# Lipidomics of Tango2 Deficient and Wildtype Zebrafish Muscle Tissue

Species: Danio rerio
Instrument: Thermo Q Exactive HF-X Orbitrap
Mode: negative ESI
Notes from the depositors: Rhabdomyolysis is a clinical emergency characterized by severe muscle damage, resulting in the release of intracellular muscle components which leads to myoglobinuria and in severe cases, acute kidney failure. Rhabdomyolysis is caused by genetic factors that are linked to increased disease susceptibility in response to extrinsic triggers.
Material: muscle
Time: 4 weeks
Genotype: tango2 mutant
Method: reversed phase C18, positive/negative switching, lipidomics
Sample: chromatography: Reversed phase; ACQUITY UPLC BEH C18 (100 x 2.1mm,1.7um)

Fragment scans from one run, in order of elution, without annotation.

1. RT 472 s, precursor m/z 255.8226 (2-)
Product m/z	Relative intensity
255.8215	2
219.8454	100
217.8496	2
201.8349	2
112.9848	2

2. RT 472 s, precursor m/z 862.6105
Product m/z	Relative intensity
525.5639	60
435.0232	86
424.7010	59
276.0098	60
265.3282	50
213.0142	82
151.9524	50
136.9688	55
124.8645	52
80.0765	56
70.9749	49
60.9255	100

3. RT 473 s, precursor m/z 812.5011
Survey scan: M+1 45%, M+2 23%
Product m/z	Relative intensity
786.2121	8
702.2033	16
678.2212	9
521.9614	9
303.3138	9
277.2175	100
128.8769	9
78.9580	8
60.9226	16

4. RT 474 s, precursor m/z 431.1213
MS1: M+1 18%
Product m/z	Relative intensity
411.0066	16
390.9927	10
381.3964	3
370.9899	5
350.9925	4
231.0752	100
231.0106	5
215.9829	22
215.9566	8
211.0674	4
199.0374	64
173.0579	41
171.0559	6
162.8389	3
143.0491	6
113.0598	3
85.9912	3
84.0741	3
57.0083	4

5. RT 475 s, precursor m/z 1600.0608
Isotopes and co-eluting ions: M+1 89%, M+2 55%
Product m/z	Relative intensity
968.3865	9
762.5130	15
702.5469	19
277.2176	100
244.0108	8
130.7021	8

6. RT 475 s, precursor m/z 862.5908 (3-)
Product m/z	Relative intensity
1940.4476	70
702.4371	87
301.7093	100

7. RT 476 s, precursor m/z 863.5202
Product m/z	Relative intensity
213.0141	70
91.8681	54
60.9290	86
60.9258	100

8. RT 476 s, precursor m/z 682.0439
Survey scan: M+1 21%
Product m/z	Relative intensity
682.0443	55
650.0482	11
453.0333	100
446.7990	4
239.0123	5
229.0098	6
213.0140	36
188.9323	4
143.0107	18
137.0592	4
60.9293	4
60.9262	8

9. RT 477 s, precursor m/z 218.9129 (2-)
Product m/z	Relative intensity
215.0873	100
201.8344	11
199.0168	10
198.9997	42
198.9826	41
190.9920	18
178.9930	40
175.0372	20
174.9897	78
170.9868	24
160.8545	7
160.8417	47
159.8941	7
158.8928	12
158.7348	8
157.8851	7
154.9921	12
129.8665	10
128.8695	8
111.4165	6
77.6170	6
61.9875	7
61.8445	7
60.9191	11
60.9158	9
60.5510	7
60.4717	6

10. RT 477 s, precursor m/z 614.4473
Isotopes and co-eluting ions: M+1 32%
Product m/z	Relative intensity
614.4460	11
571.4223	4
409.1757	3
362.2380	100
215.8759	3
215.1012	7
215.0754	35
126.1354	3
90.8787	3
60.9155	6
50.9314	3

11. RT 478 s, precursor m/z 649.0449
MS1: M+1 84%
Product m/z	Relative intensity
649.0466	100
629.0430	4
580.0504	2
435.0231	21
410.4458	1
387.0218	2
347.0116	4
213.0132	2
154.1881	1
112.8464	1
94.9425	1
62.0244	1

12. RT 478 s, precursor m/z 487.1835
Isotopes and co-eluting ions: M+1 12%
Product m/z	Relative intensity
487.1837	71
466.9914	4
259.1064	100
173.0578	4
85.0395	10
84.8903	4
73.0397	85
60.9302	3
60.9272	9

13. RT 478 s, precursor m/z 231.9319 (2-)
Product m/z	Relative intensity
218.9238	9
215.7912	21
215.7642	15
204.8843	6
188.9703	3
187.9417	67
186.9335	50
181.8978	6
175.9414	100
168.0707	4
159.8591	6
159.0424	4
157.9310	10
147.9462	9
144.9226	27
143.9513	51
142.9436	31
141.9360	9
129.9356	36
128.9276	7
128.8778	3
127.8694	23
116.9275	49
115.9198	55
113.9407	10
105.9608	3
101.9400	5
100.9326	41
99.9249	92
85.9456	8
84.9377	25
82.4763	4
69.2800	3
60.7679	5
58.3002	3
54.9287	3

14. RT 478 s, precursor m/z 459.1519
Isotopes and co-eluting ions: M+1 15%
Product m/z	Relative intensity
459.1527	28
438.9802	2
419.0068	2
398.9919	2
366.7293	2
358.9936	2
314.9955	2
245.0910	100
215.7650	21
200.1509	2
160.8422	3

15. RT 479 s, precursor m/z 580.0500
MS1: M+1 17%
Product m/z	Relative intensity
580.0502	100
560.0452	2
559.0339	2
491.0529	1
471.0259	1
445.0076	1
367.0352	9
366.8644	1
301.7023	3
172.0176	1
60.9300	1
60.9265	2

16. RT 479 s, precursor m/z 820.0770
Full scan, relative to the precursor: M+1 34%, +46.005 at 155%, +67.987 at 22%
Product m/z	Relative intensity
820.0807	100
666.9609	15
541.9114	13
333.1340	15
313.8673	13
219.1164	63
95.9145	12
59.8890	17
57.0546	13

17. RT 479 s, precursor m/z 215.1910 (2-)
Product m/z	Relative intensity
219.1183	16
197.1172	6
195.0065	9
194.9870	38
187.0395	3
182.8594	28
175.0002	3
170.9447	3
166.9926	18
164.9958	3
159.0417	10
157.8626	22
153.1271	6
136.5264	3
128.9947	8
126.8801	7
125.8723	100
116.9947	4
106.8063	2
99.9250	3
83.1691	3
76.2645	3
71.1497	3
65.8926	3
60.5725	4
53.1366	3

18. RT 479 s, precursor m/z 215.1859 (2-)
Product m/z	Relative intensity
197.1182	6
195.0073	8
194.9873	37
186.9989	4
182.8598	35
170.8709	3
169.0114	3
167.0081	5
166.9924	24
164.9963	4
159.0422	8
157.8625	24
153.1277	7
128.9951	13
126.8804	8
125.8724	100
116.9943	7
60.9352	6
59.0130	3

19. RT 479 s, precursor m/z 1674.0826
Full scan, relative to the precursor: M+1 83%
Product m/z	Relative intensity
1575.0973	15
836.5202	17
762.5126	20
712.2800	31
631.5642	11
327.2304	29
301.2167	27
277.2174	100
207.4996	12
162.8206	12
157.3328	9
156.0018	11
155.3717	10
151.2876	11

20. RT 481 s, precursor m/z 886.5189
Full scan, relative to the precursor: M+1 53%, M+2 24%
Product m/z	Relative intensity
765.9297	53
701.5624	89
467.1825	47
327.2343	79
301.2173	100
283.2462	77
280.7393	46
96.0195	42
77.9259	48

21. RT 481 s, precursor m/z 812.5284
Product m/z	Relative intensity
701.5037	6
501.4355	4
329.2504	11
303.2330	35
301.7825	3
301.7094	8
301.2179	41
287.3486	3
277.2498	5
277.2175	100
275.2039	5
257.2283	14
224.0701	7
168.0427	10
154.8594	3
130.8778	4
78.9581	12
78.0363	3
60.9250	10
59.0129	5

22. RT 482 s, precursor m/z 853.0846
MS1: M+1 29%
Product m/z	Relative intensity
853.0814	100
650.8262	21
619.6823	19
600.9279	22
301.7023	37
301.2172	31
152.9951	59
134.9084	17
114.9063	19
109.9642	20
91.8910	19

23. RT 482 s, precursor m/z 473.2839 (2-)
Product m/z	Relative intensity
473.2831	100
457.2532	2
412.9930	3
392.9880	2
267.8459	2
259.1079	2
205.1603	3
152.3980	2
133.5888	1
116.9222	2
116.0290	1
107.5939	2
60.9276	3

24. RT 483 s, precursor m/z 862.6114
Product m/z	Relative intensity
523.8673	29
291.0528	28
218.9852	100
213.0143	79
146.8323	23
113.9343	25

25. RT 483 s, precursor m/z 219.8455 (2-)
Product m/z	Relative intensity
219.8455	100
202.8875	2
201.8791	1
201.8348	2
184.8759	2
166.8661	1
161.8564	1
160.8416	10
159.8930	1
158.8855	1
143.8985	1
129.8666	2
60.9268	1

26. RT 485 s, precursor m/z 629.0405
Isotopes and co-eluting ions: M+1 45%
Product m/z	Relative intensity
629.0392	100
521.0190	3
336.2384	2
284.0909	2
65.8908	2
60.9304	3
60.9272	2

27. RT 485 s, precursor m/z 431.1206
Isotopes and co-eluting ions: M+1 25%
Product m/z	Relative intensity
411.0034	16
390.9916	11
350.9910	4
340.9865	4
231.0749	100
215.9868	13
215.9604	19
199.0374	71
187.0975	4
173.0578	50
171.0559	9
160.8411	5
148.9098	4
107.0273	3
103.9581	3
57.0083	5

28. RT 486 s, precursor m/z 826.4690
Product m/z	Relative intensity
730.0828	33
702.3262	64
365.2726	100
301.2191	89
281.2511	72
277.2189	94
88.1126	37
78.9580	37
60.9298	65
60.9266	44
58.9684	38

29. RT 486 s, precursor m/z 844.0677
Product m/z	Relative intensity
219.0130	100
172.8013	26
162.8382	20
146.2023	18
89.5374	19
64.5321	20
60.5788	32

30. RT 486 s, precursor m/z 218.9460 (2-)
Product m/z	Relative intensity
215.9611	57
215.9351	19
201.8347	25
199.0179	10
198.9988	50
198.9847	44
190.9919	15
184.8751	7
179.0089	9
178.9927	43
175.0377	15
174.9893	73
174.9258	7
170.9869	32
160.8417	100
159.8942	10
152.9948	8
142.8976	11
133.4833	7
132.9897	19
129.8669	16
123.7858	7
105.8411	6
104.8956	6
92.5709	6
61.9875	7
61.4547	6
60.7495	9
60.7466	11
51.3772	6

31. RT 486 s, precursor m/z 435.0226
Product m/z	Relative intensity
435.0233	100
420.9576	1
415.0120	2
395.0065	1
374.9901	1
354.9847	1
347.0113	3
342.1308	1
327.0066	2
237.1161	1
218.1705	4
171.0270	1

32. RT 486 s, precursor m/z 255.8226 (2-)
Product m/z	Relative intensity
255.8231	2
219.8454	100
218.1673	2
217.8494	2
201.8344	2
112.9847	3
68.9945	1

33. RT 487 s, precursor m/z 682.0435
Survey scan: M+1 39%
Product m/z	Relative intensity
682.0415	48
650.0519	12
455.2823	4
453.0343	100
358.7111	4
257.0205	5
239.0095	6
229.0090	5
213.0144	34
143.0102	19
125.0142	4
60.9277	11

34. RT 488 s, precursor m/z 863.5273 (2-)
Product m/z	Relative intensity
1396.4353	29
910.7260	29
650.0546	56
580.0439	41
435.0174	79
407.0190	28
219.0057	100
195.1797	28
128.2414	27

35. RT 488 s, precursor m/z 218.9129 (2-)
Product m/z	Relative intensity
226.0559	10
201.8799	13
201.8347	22
198.9995	83
198.9815	46
190.9923	37
184.8767	13
179.0099	14
178.9924	50
175.0373	19
174.9896	100
171.4758	10
170.9866	44
160.8416	67
158.8930	21
154.9921	15
142.8966	12
132.9901	21
129.8660	20
60.5771	17
59.7569	9
53.8621	10

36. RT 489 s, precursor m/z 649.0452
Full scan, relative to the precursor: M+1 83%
Product m/z	Relative intensity
649.0462	100
629.0353	3
580.0486	3
521.0236	2
502.4710	1
435.0844	2
435.0231	21
434.0271	1
387.0248	3
347.0107	3
327.0048	2
301.7065	3
213.0133	3
168.1036	1
149.1733	2
60.9274	4

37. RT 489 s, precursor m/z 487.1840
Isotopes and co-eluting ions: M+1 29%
Product m/z	Relative intensity
487.1828	57
406.9944	4
380.9836	3
342.9969	4
259.1069	100
177.1802	4
173.0580	10
85.0397	8
73.0397	68

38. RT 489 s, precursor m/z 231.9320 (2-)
Product m/z	Relative intensity
218.9237	9
218.6678	14
212.0028	6
187.9415	60
186.9338	48
181.8973	10
175.9414	100
168.0708	4
160.0456	5
159.8595	8
159.0426	8
157.9312	14
147.9462	16
144.9227	20
143.9516	39
142.9436	35
141.9358	4
134.3584	3
129.9353	30
128.9271	6
128.8766	4
127.8694	27
116.9278	43
115.9199	60
113.9404	11
101.9404	4
100.9327	38
99.9249	89
85.9454	5
84.9378	24
70.8206	3

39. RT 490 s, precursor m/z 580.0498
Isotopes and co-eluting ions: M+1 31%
Product m/z	Relative intensity
580.0502	100
560.0422	2
559.0344	1
491.0426	1
367.0345	8
209.8344	1
160.1023	1
60.9300	1
60.9272	1

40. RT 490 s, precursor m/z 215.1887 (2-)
Product m/z	Relative intensity
220.8547	3
219.1152	16
208.2709	3
197.1192	6
195.0071	9
194.9877	46
187.0000	4
182.8591	34
175.0005	4
171.1031	5
170.8703	6
167.3022	3
167.0100	6
166.9924	24
159.0426	8
157.8627	29
154.9938	4
153.1276	8
128.9952	12
126.8806	5
125.8724	100
116.9950	7
115.9018	3
100.7792	3
96.0831	3
94.0987	3
93.6359	3
83.0991	3
68.8260	4
67.2179	3
61.9498	3
60.5752	4
59.0128	4
